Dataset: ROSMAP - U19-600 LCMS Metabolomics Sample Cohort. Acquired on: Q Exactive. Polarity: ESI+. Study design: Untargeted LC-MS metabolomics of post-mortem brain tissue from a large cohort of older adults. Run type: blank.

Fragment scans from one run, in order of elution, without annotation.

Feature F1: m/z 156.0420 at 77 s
# mass	Abundance
72.938	0.177
74.097	0.092
78.998	0.415
97.008	0.375
106.992	1.000
111.969	0.442
113.964	0.311
125.002	0.377
126.955	0.079
156.042	0.250

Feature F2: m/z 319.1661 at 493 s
# mass	Abundance
61.047	0.031
62.978	0.046
90.977	0.119
91.888	0.150
111.127	0.032
181.954	0.034
184.889	0.270
185.974	0.037
251.099	0.037
319.166	1.000

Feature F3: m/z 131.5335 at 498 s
# mass	Abundance
78.999	0.115
79.997	0.052
88.005	0.612
89.002	0.273
97.010	0.050
98.962	0.047
115.964	1.000
116.972	0.040
117.960	0.453

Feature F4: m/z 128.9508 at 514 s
# mass	Abundance
77.999	0.095
87.005	0.174
111.969	0.085
113.964	1.000
